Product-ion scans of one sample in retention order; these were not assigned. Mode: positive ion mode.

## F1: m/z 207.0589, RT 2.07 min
mz:
84.960, 90.977, 125.986, 143.997, 163.032, 164.040, 165.044, 184.969, 207.059
Intensity:
8, 1, 3, 2, 8, 26, 1, 1, 100

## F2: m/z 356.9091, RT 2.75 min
mz:
90.977, 91.891, 115.092, 127.076, 192.231, 220.934, 269.077, 269.297, 288.922
Intensity:
100, 7, 7, 6, 7, 50, 9, 7, 20

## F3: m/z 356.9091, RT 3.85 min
mz:
52.043, 81.070, 90.977, 129.112, 145.040, 190.953, 192.953, 220.934, 239.944, 270.978, 288.922, 334.738
Intensity:
3, 9, 100, 5, 5, 5, 5, 67, 5, 4, 28, 5

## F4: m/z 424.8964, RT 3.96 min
mz:
82.097, 87.958, 90.977, 93.936, 208.834, 220.934, 270.107, 288.921, 290.190
Intensity:
5, 6, 100, 5, 5, 74, 5, 32, 6

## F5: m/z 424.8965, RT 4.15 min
mz:
76.025, 80.948, 90.977, 133.175, 156.989, 199.180, 220.934, 233.737, 288.922, 292.765, 386.340, 411.805
Intensity:
5, 5, 100, 5, 6, 5, 64, 5, 42, 5, 5, 5

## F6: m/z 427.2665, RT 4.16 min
mz:
81.073, 90.977, 91.891, 115.902, 151.836, 177.969, 196.173, 210.261, 216.985, 228.045, 268.269, 417.114, 427.266
Intensity:
6, 15, 15, 6, 6, 7, 6, 6, 6, 6, 7, 8, 100

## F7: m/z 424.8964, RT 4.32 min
mz:
90.977, 91.890, 91.892, 117.150, 161.954, 220.934, 288.922, 357.247
Intensity:
100, 6, 5, 4, 4, 65, 25, 5

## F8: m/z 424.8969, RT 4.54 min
mz:
53.938, 64.978, 82.945, 88.954, 89.861, 89.894, 90.977, 128.034, 148.055, 171.026, 212.225, 214.204, 220.934, 232.118, 288.922, 384.300, 411.227
Intensity:
3, 5, 6, 4, 5, 5, 100, 5, 5, 6, 5, 5, 53, 6, 30, 6, 5

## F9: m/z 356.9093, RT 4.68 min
mz:
68.057, 78.021, 90.977, 91.890, 108.072, 123.130, 200.851, 220.935, 221.224, 221.238, 244.954, 287.884, 288.922, 349.653
Intensity:
3, 4, 100, 6, 3, 3, 4, 62, 4, 4, 4, 4, 31, 4

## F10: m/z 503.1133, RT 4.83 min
mz:
90.977, 104.948, 107.138, 119.086, 122.071, 122.877, 163.050, 165.048, 166.052, 220.935, 288.921, 295.881
Intensity:
18, 4, 4, 7, 5, 5, 5, 100, 6, 12, 8, 5

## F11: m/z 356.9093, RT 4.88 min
mz:
70.104, 74.877, 90.977, 133.065, 149.096, 171.117, 220.934, 288.922, 315.138, 347.750, 349.036
Intensity:
3, 3, 100, 11, 6, 3, 55, 25, 3, 3, 3

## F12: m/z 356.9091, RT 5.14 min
mz:
50.972, 51.037, 52.040, 54.008, 64.978, 80.948, 90.977, 106.911, 109.141, 133.065, 204.889, 220.934, 243.032, 288.921, 293.774, 296.295, 332.733
Intensity:
2, 3, 3, 3, 4, 3, 100, 3, 3, 3, 4, 56, 4, 19, 4, 5, 3

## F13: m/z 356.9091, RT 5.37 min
mz:
67.054, 80.008, 85.065, 90.977, 143.058, 156.031, 220.934, 237.042, 288.922, 293.345, 295.066, 300.820
Intensity:
4, 4, 4, 100, 5, 5, 72, 4, 30, 5, 5, 5

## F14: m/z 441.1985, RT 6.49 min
mz:
89.060, 90.977, 113.838, 158.964, 195.210, 226.951, 318.242, 324.874, 373.211, 374.215
Intensity:
4, 34, 2, 10, 2, 4, 2, 2, 100, 22

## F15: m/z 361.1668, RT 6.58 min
mz:
51.954, 67.013, 80.948, 90.977, 91.892, 93.946, 100.010, 123.080, 158.964, 163.075, 168.799, 181.882, 193.889, 211.027, 223.026, 226.951
Intensity:
2, 2, 3, 100, 9, 2, 3, 3, 59, 6, 3, 3, 3, 5, 4, 15

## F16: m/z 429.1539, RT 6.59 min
mz:
80.948, 90.977, 91.891, 98.055, 120.133, 140.180, 155.981, 158.964, 214.977, 226.951, 229.169
Intensity:
5, 100, 4, 3, 3, 3, 3, 68, 3, 59, 3

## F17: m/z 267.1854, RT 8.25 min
mz:
69.070, 90.977, 97.101, 158.964, 166.065, 183.092, 200.863, 226.253, 226.952, 267.185
Intensity:
2, 100, 2, 35, 5, 12, 4, 2, 2, 17

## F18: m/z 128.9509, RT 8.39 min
mz:
77.001, 77.999, 86.006, 87.004, 96.009, 98.013, 111.968, 112.967, 113.964
Intensity:
4, 58, 7, 100, 3, 3, 6, 8, 74

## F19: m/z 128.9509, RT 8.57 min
mz:
77.001, 77.999, 86.006, 87.004, 88.953, 96.009, 111.968, 112.967, 113.964
Intensity:
3, 53, 6, 100, 5, 3, 5, 2, 67

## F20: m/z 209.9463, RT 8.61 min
mz:
64.016, 70.065, 84.960, 85.963, 86.956, 88.953, 102.970, 125.986, 126.990, 128.019, 143.997, 145.000, 146.030, 147.031, 147.990, 151.039, 168.077, 181.097
Intensity:
19, 9, 100, 16, 16, 10, 14, 26, 17, 42, 17, 10, 75, 12, 9, 11, 15, 10

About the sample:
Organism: Mus sp.
Acquired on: Q Exactive
Material: small intestine lumen contents
Title: Mice GI lumen contents
Tags: Metabolomics, Mice, Mice GI contents
